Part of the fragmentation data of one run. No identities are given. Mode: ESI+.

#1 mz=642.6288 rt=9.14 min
# vs, above 60% of base peak
642.628
# s, 25-60%
335.341; 640.613
# m, 5-25%
308.295; 336.347; 333.328; 385.235; 389.229; 283.264; 333.166; 640.413; 306.277; 337.366; 167.107
# w, below 5%
275.164; 387.218; 639.601; 233.078; 311.297; 385.188; 359.216; 361.198

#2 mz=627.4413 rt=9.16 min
# vs, above 60% of base peak
389.255; 563.381; 211.096; 447.296; 331.209; 621.418; 371.239
# s, 25-60%
317.172; 343.224; 505.329; 506.332; 467.300; 117.091; 277.181; 313.201; 345.203; 115.078; 409.766; 212.099; 448.297; 186.123; 561.369

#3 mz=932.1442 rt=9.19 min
# vs, above 60% of base peak
932.147
# m, 5-25%
117.091; 233.176; 737.507; 563.377; 929.652; 622.424; 389.252; 505.334; 679.461; 175.132; 738.504; 795.545; 331.209; 621.414; 390.256; 447.292; 796.544; 487.316; 186.123; 853.585; 313.198

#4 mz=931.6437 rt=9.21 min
# vs, above 60% of base peak
931.644
# m, 5-25%
929.663; 505.340; 737.500; 679.456; 117.090; 233.175; 621.418; 175.132; 447.292; 389.248; 795.546; 854.583; 738.511; 563.377; 929.721; 291.212; 622.426; 157.124; 564.380; 927.648; 186.127

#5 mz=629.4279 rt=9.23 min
# vs, above 60% of base peak
629.427
# s, 25-60%
563.382
# m, 5-25%
447.289; 505.332; 621.415; 389.250; 622.423; 233.074; 345.208; 316.159; 503.324; 627.455; 409.264; 373.233; 87.044; 317.174; 429.293; 467.314; 381.245; 315.166; 438.287; 371.240

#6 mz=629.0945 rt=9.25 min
# vs, above 60% of base peak
629.093
# s, 25-60%
447.294; 563.385; 438.281; 389.253
# m, 5-25%
621.420; 233.077; 380.246; 255.155; 347.215; 467.808; 345.208; 195.974; 317.171; 371.234; 506.328; 627.466; 373.242; 505.330; 380.744; 439.291; 331.214

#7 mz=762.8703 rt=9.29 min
# vs, above 60% of base peak
679.461; 760.584; 563.369; 505.334; 467.308; 117.092; 525.847; 447.288; 283.266
# s, 25-60%
351.224; 737.501; 503.300; 175.132; 438.286; 389.249; 487.325; 331.212; 612.407; 115.074; 438.794; 760.544; 317.872

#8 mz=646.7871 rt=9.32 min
# vs, above 60% of base peak
644.640; 643.632; 389.249; 447.293
# s, 25-60%
505.336; 313.195; 621.425; 335.345; 175.135; 380.245; 467.808; 371.233; 336.344; 363.214; 186.129; 117.090; 526.358
# m, 5-25%
487.336; 622.425; 390.249; 525.349; 233.083

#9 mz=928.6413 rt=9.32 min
# vs, above 60% of base peak
87.044
# s, 25-60%
926.671; 203.124; 341.195; 233.173; 475.288; 621.417; 925.641; 261.167
# m, 5-25%
117.090; 925.688; 145.085; 291.221; 601.431; 389.250; 101.073; 429.288; 587.355; 701.484; 417.249; 591.372; 881.585

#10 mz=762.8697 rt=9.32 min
# vs, above 60% of base peak
447.294; 496.327; 389.249; 313.203; 438.287; 175.129; 679.452; 525.350; 621.416; 505.336; 99.080; 467.814; 563.377; 632.430; 380.238
# s, 25-60%
351.226; 737.496; 438.790; 622.436; 564.376; 760.542; 759.581

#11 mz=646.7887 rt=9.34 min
# vs, above 60% of base peak
644.637; 643.631; 447.292
# s, 25-60%
389.253; 563.376; 117.089; 361.236; 438.291; 505.336; 621.416; 380.747; 380.248; 429.277; 496.331; 564.376; 467.312; 197.116; 363.215; 336.347; 362.239; 233.173; 313.198

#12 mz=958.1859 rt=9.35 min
# vs, above 60% of base peak
117.089; 233.174; 795.537
# s, 25-60%
175.132; 505.334; 679.463; 738.513; 563.374; 157.124; 186.124; 234.178; 911.625; 389.250; 447.291; 854.583; 958.189; 621.420; 853.583; 955.687; 371.242; 622.418; 197.115

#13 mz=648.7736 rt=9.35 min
# vs, above 60% of base peak
648.775
# m, 5-25%
447.292; 621.413; 389.250; 409.267; 563.373; 117.089; 467.307; 331.216; 646.501; 380.245; 438.287; 438.793; 448.288; 175.131; 313.200; 645.475; 603.405; 361.233; 351.229; 371.237; 390.249

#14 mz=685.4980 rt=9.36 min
# vs, above 60% of base peak
401.230
# s, 25-60%
685.501
# m, 5-25%
402.234; 682.563; 401.293
# w, below 5%
683.571; 429.260; 683.480; 399.209; 403.238; 682.464; 225.047; 385.231; 347.220; 293.204; 431.272; 165.088; 389.245; 683.424; 281.245; 422.857; 681.555

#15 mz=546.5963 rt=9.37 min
# vs, above 60% of base peak
546.597
# m, 5-25%
298.347; 543.568; 544.578; 296.330; 294.315
# w, below 5%
299.352; 542.563; 187.094; 197.983; 205.079; 298.136; 234.028; 83.084; 233.020; 263.958; 172.005; 149.097; 353.155; 544.453; 194.982; 226.252

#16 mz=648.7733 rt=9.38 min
# vs, above 60% of base peak
648.776
# m, 5-25%
438.288; 505.334; 621.423; 447.291; 409.267; 389.250; 645.465; 563.383; 331.212; 371.242; 467.307; 506.339; 351.224; 313.198; 448.298; 583.396; 646.478; 293.180; 314.205; 458.309; 503.344

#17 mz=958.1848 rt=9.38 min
# vs, above 60% of base peak
505.333; 795.543; 175.135; 621.412; 679.461; 737.503; 389.250
# s, 25-60%
563.379; 958.184; 117.090; 233.173; 853.589; 738.518; 87.042; 176.139; 911.616; 562.367; 255.158; 157.124; 331.211; 390.260; 564.372

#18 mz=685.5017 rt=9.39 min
# vs, above 60% of base peak
401.231
# s, 25-60%
685.502; 402.235
# m, 5-25%
682.573; 683.478; 683.569; 431.285; 289.147; 281.253; 429.264; 432.277; 391.247; 415.230; 399.211; 174.135; 319.197; 285.010; 371.256
# w, below 5%
403.238; 681.557; 227.133; 359.028

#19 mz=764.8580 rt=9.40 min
# vs, above 60% of base peak
764.857
# s, 25-60%
389.250; 438.287; 737.509
# m, 5-25%
496.327; 438.788; 525.355; 313.205; 554.367; 583.391; 467.803; 447.289; 583.885; 467.312; 233.176; 612.915; 621.423; 680.463; 353.229; 115.076; 563.376; 380.245

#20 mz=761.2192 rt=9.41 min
# vs, above 60% of base peak
737.495; 447.293; 117.089; 563.377; 175.135; 467.308; 621.419
# s, 25-60%
389.251; 505.329; 496.332; 525.348; 759.557; 233.173; 409.763; 313.199; 390.252; 679.459; 438.288; 525.860; 496.829; 622.417; 409.262

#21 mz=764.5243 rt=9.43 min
# vs, above 60% of base peak
764.525
# m, 5-25%
447.291; 505.333; 496.329; 621.417; 467.305; 563.377; 380.245; 679.461; 467.808; 409.273; 233.172; 175.134; 438.288; 389.251; 525.348; 554.875; 313.196; 117.091; 737.503; 525.856; 622.417

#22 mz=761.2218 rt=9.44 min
# vs, above 60% of base peak
679.459; 467.308; 447.296; 505.333; 621.415; 759.562
# s, 25-60%
389.249; 563.375; 496.333; 737.503; 554.869; 409.269; 554.376; 115.076; 438.289; 525.350; 612.409; 525.855; 117.091; 157.123; 467.809; 622.425

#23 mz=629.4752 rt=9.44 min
# vs, above 60% of base peak
317.173
# s, 25-60%
629.474; 627.454
# m, 5-25%
375.254; 315.159; 318.175; 345.202; 347.221; 283.259; 291.195; 627.502; 612.743; 559.522; 273.141; 626.570; 316.159; 414.772; 373.238; 362.209; 600.476; 220.981; 315.056

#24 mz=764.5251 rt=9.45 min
# vs, above 60% of base peak
764.526
# m, 5-25%
389.251; 438.286; 505.338; 496.329; 737.502; 467.307; 621.417; 409.268; 380.244; 447.290; 496.836; 525.348; 563.373; 331.208; 762.571; 680.466; 679.463; 351.218; 761.566; 525.850; 283.264

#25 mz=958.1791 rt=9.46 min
# vs, above 60% of base peak
87.043; 117.090; 955.685; 203.126; 389.251
# s, 25-60%
958.176; 737.500; 175.131; 417.251; 99.081; 448.299; 621.419; 204.133; 215.142; 679.465; 255.232; 447.303; 521.097; 954.686; 229.148; 291.212; 629.490

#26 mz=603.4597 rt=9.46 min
# vs, above 60% of base peak
347.219
# s, 25-60%
603.454; 348.225
# m, 5-25%
345.208; 564.600; 395.361; 349.224; 315.349; 239.125; 291.151; 601.583; 169.103; 227.142; 263.162; 217.076; 557.398; 187.141; 284.160; 499.478; 287.284; 259.170; 203.178

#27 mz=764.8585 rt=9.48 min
# vs, above 60% of base peak
764.857
# m, 5-25%
467.308; 447.293; 380.247; 409.269; 389.251; 563.381; 496.329; 438.785; 554.365; 351.228; 679.465; 737.504; 438.287; 409.768; 99.080; 525.350; 505.334; 233.171; 583.396; 380.752; 762.565

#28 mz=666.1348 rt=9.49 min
# vs, above 60% of base peak
663.550; 621.420; 664.558; 447.291
# s, 25-60%
117.091; 389.250; 563.377; 505.334; 467.811; 283.265; 438.784; 438.280; 309.283; 313.198; 663.486; 233.176; 506.330; 525.354
# m, 5-25%
371.242; 387.226; 448.298; 311.300

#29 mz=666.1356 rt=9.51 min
# vs, above 60% of base peak
663.551
# s, 25-60%
447.292; 505.333; 664.552; 563.372; 621.418; 175.131; 117.090; 311.296; 496.330; 389.249
# m, 5-25%
233.175; 554.371; 227.199; 380.247; 525.865; 409.266; 385.237; 467.308; 409.763; 438.287; 351.730

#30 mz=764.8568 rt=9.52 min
# vs, above 60% of base peak
764.858
# s, 25-60%
447.293; 554.872; 467.307; 496.329; 505.331; 438.292; 583.393
# m, 5-25%
737.501; 389.251; 467.805; 621.413; 409.269; 738.510; 496.839; 351.229; 488.320; 485.283; 563.377; 380.245; 438.785; 497.330

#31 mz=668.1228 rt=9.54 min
# vs, above 60% of base peak
668.122
# m, 5-25%
621.418; 389.251; 175.133; 385.236; 447.292; 505.333; 283.264; 409.267; 313.201; 233.176; 603.414; 311.293; 380.251; 438.793; 467.303; 564.377; 186.125; 467.807; 445.270; 390.249; 409.768

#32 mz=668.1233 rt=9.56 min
# vs, above 60% of base peak
668.122
# m, 5-25%
438.793; 563.378; 505.336; 389.253; 438.290; 283.263; 525.850; 447.294; 409.265; 175.133; 621.418; 467.307; 554.372; 313.200; 233.172; 311.293; 117.090; 371.240; 468.312; 351.226; 409.768

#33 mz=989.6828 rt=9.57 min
# vs, above 60% of base peak
989.684
# m, 5-25%
795.541; 621.422; 853.591; 175.133; 987.712; 737.504; 447.292; 117.090; 233.177; 738.513; 505.340; 987.200; 186.122; 563.378; 331.208; 911.630; 680.461; 261.172; 293.203; 986.686; 87.043

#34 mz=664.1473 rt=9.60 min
# vs, above 60% of base peak
447.292; 389.251; 505.334
# s, 25-60%
438.286; 621.419; 622.424; 233.174; 554.373; 496.332; 467.311; 176.138; 371.240; 662.502; 525.348; 563.377; 467.811; 564.380; 331.215; 661.496; 495.316
# m, 5-25%
619.395; 313.199

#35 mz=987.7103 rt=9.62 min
# vs, above 60% of base peak
87.043; 679.463; 175.133
# s, 25-60%
987.697; 203.126; 795.538; 985.717; 621.422; 563.377; 737.500; 157.122; 986.183; 117.091; 738.506; 680.462; 417.244; 261.171; 447.297; 186.122; 233.175; 853.593; 911.631

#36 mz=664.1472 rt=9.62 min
# vs, above 60% of base peak
389.250; 447.294; 563.376; 409.263; 117.092
# s, 25-60%
621.418; 313.199; 661.502; 438.284; 87.043; 505.333; 371.245; 662.497; 175.133; 506.338; 554.376; 496.826; 496.326; 255.159; 115.074; 448.301; 467.813

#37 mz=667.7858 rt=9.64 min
# vs, above 60% of base peak
667.788
# m, 5-25%
389.251; 447.290; 664.555; 311.296; 175.132; 496.844; 496.327; 467.310; 283.261; 409.263; 439.287; 438.796; 118.096; 505.334; 87.045; 665.555; 387.238; 309.278; 331.210; 117.089; 371.239

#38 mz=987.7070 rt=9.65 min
# vs, above 60% of base peak
157.123; 87.042; 987.709; 175.131; 985.731; 737.510; 203.130
# s, 25-60%
389.246; 912.641; 738.532; 319.212; 563.378; 819.604; 117.091; 854.594; 506.326; 680.471; 233.173; 146.088; 621.412; 795.536; 851.559

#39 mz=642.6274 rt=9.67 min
# vs, above 60% of base peak
640.613; 642.628
# s, 25-60%
335.344; 361.237
# m, 5-25%
249.112; 308.299; 317.167; 333.330; 283.264; 639.603; 639.510; 336.345; 306.281; 640.407; 337.350; 331.314; 362.239; 195.978
# w, below 5%
255.242; 316.145; 333.201; 311.294

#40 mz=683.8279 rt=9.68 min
# vs, above 60% of base peak
681.563
# s, 25-60%
117.091; 399.219; 431.275; 175.135; 679.457; 390.251; 447.294; 409.265; 389.250; 429.284; 496.326
# m, 5-25%
622.417; 467.310; 400.223; 438.286; 111.078; 438.794; 554.375; 403.248; 317.890; 157.120

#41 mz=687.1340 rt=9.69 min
# vs, above 60% of base peak
687.136
# m, 5-25%
431.275; 117.090; 685.523; 679.460; 505.330; 380.243; 389.252; 403.243; 432.278; 563.376; 621.415; 447.292; 313.198; 685.432; 175.132; 115.075; 87.045; 351.221; 401.240; 377.235; 467.303

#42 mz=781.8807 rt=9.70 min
# vs, above 60% of base peak
175.130; 389.250; 117.092; 255.231; 115.075; 622.427; 737.498; 409.260; 779.618; 621.426; 679.452; 525.352; 313.203; 438.290
# s, 25-60%
496.830; 496.329; 467.306; 505.333; 447.294; 779.572; 233.170; 256.239

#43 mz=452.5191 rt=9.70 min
# vs, above 60% of base peak
452.517
# m, 5-25%
195.974; 450.501; 295.154; 242.287; 141.088; 219.131; 310.315; 358.307; 200.234; 253.138; 298.344; 213.980

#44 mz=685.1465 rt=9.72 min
# vs, above 60% of base peak
431.278; 389.250; 679.458; 117.090; 563.374; 467.304
# s, 25-60%
621.413; 175.136; 683.544; 380.247; 409.764; 447.291; 505.336; 403.252; 438.287; 683.477; 680.466; 496.341; 506.346; 233.176; 157.119; 409.268

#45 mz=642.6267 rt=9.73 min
# vs, above 60% of base peak
640.612; 642.629
# s, 25-60%
335.340; 308.293
# m, 5-25%
333.329; 306.282; 317.172; 639.595; 283.263; 334.332; 305.166; 336.345; 117.086; 640.524; 115.077; 640.917; 625.710; 639.532; 101.063; 276.168; 613.649; 638.617

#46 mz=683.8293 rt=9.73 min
# vs, above 60% of base peak
447.292; 679.459; 505.335; 175.132; 389.247
# s, 25-60%
380.242; 563.378; 621.419; 117.091; 429.280; 680.463; 431.280; 331.208; 313.198; 291.216; 233.174; 438.280; 351.227; 487.318; 273.188; 467.302; 438.784

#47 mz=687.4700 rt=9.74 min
# vs, above 60% of base peak
687.471
# s, 25-60%
431.278
# m, 5-25%
563.376; 496.329; 679.463; 389.253; 409.268; 432.280; 467.308; 117.093; 467.814; 438.789; 447.290; 505.335; 438.288; 621.414; 380.248; 506.337; 496.838; 390.254; 554.874; 525.349

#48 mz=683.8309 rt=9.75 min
# vs, above 60% of base peak
679.458
# s, 25-60%
389.252; 447.293; 563.375; 621.419; 409.267; 117.091; 438.288; 467.309; 438.788; 505.335; 175.132; 680.457; 525.356; 390.258; 115.075; 431.276; 380.244; 496.334; 496.830; 233.174; 445.280

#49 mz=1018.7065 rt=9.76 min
# vs, above 60% of base peak
1018.703
# m, 5-25%
679.463; 291.214; 233.173; 619.405; 1016.737; 1016.215; 853.598; 447.292; 175.135; 505.337; 854.587; 389.256; 795.543; 563.383; 313.200; 99.082; 157.126; 738.502; 737.502; 1015.710; 680.447

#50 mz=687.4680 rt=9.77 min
# vs, above 60% of base peak
687.471
# m, 5-25%
679.459; 389.254; 467.806; 313.198; 505.333; 431.275; 621.416; 447.292; 331.211; 467.312; 438.285; 117.093; 496.829; 496.329; 409.269; 380.246; 439.293; 563.375; 554.372; 409.769; 603.407

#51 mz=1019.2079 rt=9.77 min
# vs, above 60% of base peak
1019.209
# s, 25-60%
1017.684
# m, 5-25%
505.337; 679.454; 911.640; 621.411; 563.382; 1015.692; 87.043; 737.502; 1017.611; 447.292; 853.587; 291.215; 1016.206; 1016.734; 738.498; 389.248; 970.676; 969.673; 117.091; 622.413

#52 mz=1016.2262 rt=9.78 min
# vs, above 60% of base peak
233.178; 505.339; 737.504
# s, 25-60%
447.293; 87.043; 795.540; 157.122; 291.216; 175.134; 186.121; 796.550; 99.082; 679.460; 563.377; 622.423; 258.166; 853.589; 389.250; 621.414; 203.129; 117.095; 1016.228

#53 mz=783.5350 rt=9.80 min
# vs, above 60% of base peak
783.534
# s, 25-60%
447.290; 737.503; 467.308; 679.466
# m, 5-25%
563.376; 438.289; 380.244; 409.262; 554.374; 622.419; 380.754; 438.790; 525.350; 313.193; 351.224; 429.281; 555.381; 621.426; 117.090; 496.830; 525.856

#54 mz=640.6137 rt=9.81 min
# vs, above 60% of base peak
640.611
# s, 25-60%
335.342; 333.325; 638.596
# m, 5-25%
308.294; 283.263; 255.232; 336.342; 638.541; 306.279; 311.288; 309.275; 301.175; 331.323; 637.538; 133.067; 332.311; 123.082; 307.284; 87.044; 638.090; 354.361

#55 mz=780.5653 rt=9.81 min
# vs, above 60% of base peak
467.305; 447.291; 438.291; 409.266; 679.457; 554.878; 409.770; 175.131; 583.390; 380.253
# s, 25-60%
117.091; 621.420; 371.235; 554.374; 467.811; 438.789; 505.328; 389.251; 525.348; 157.122; 737.500; 99.079

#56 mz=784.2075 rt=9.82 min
# vs, above 60% of base peak
784.206
# s, 25-60%
447.292; 389.253; 525.350; 438.287; 467.309
# m, 5-25%
409.264; 738.500; 583.390; 313.198; 621.423; 496.331; 737.500; 496.828; 175.130; 429.286; 200.121; 505.334; 583.890; 495.813; 342.221; 679.471

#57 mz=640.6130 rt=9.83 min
# vs, above 60% of base peak
640.614
# s, 25-60%
335.343; 638.600; 333.328
# m, 5-25%
308.294; 283.262; 311.304; 638.544; 336.346; 637.539; 87.045; 638.500; 327.196; 269.245; 306.285; 636.919; 255.239; 395.220; 364.209; 637.195; 183.058; 637.426

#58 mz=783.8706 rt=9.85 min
# vs, above 60% of base peak
783.875
# m, 5-25%
525.350; 233.176; 438.287; 496.333; 447.290; 117.092; 467.309; 496.828; 505.335; 737.499; 389.249; 525.853; 583.388; 380.244; 175.133; 554.372; 409.266; 563.377; 554.869; 409.769; 679.460

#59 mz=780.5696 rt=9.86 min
# vs, above 60% of base peak
505.336; 175.131; 554.367; 525.852; 621.423; 496.331; 117.091; 679.459; 447.295; 525.348; 186.127; 233.176; 409.266; 467.308; 389.259
# s, 25-60%
283.263; 583.383; 380.243; 563.373; 468.318; 737.504; 612.917

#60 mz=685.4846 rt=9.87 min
# vs, above 60% of base peak
431.276; 447.294; 409.267
# s, 25-60%
438.291; 175.131; 389.249; 467.809; 679.455; 448.294; 563.374; 331.210; 380.245; 432.276; 467.309; 505.331; 313.198; 683.558; 295.900; 438.793; 439.287; 371.239; 99.080

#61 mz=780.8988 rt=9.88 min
# vs, above 60% of base peak
438.288; 641.434; 563.374; 467.308; 679.456; 496.329; 117.092; 233.174; 283.262; 447.291; 380.246; 389.251
# s, 25-60%
313.193; 496.833; 612.410; 554.374; 186.120; 621.421; 351.221; 505.335; 737.501; 175.133

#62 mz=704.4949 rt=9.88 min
# vs, above 60% of base peak
281.251; 679.457; 117.091; 203.132; 564.374
# s, 25-60%
701.541; 621.416; 380.248; 409.265; 175.134; 487.318; 351.222; 157.121; 563.375; 233.174; 702.533; 371.242; 448.302; 295.897; 332.224; 360.248; 447.290

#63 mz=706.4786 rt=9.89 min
# vs, above 60% of base peak
706.482
# m, 5-25%
117.092; 525.346; 313.204; 679.466; 379.742; 175.132; 563.373; 703.536; 467.307; 505.329; 687.132; 87.043; 380.245; 621.419; 331.207; 704.506; 506.333; 408.174; 323.259; 447.297; 548.814

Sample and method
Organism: Homo sapiens
MS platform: maXis
This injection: material: hand skin swab; time: lab visit; clinical group: transplant recipients, chronic illness; side: Left; treatment: immunosuppressant therapy after organ transplant; method: reverse phase C18, ESI positive, maXis Impact HD; extract: methanol 100%
Study: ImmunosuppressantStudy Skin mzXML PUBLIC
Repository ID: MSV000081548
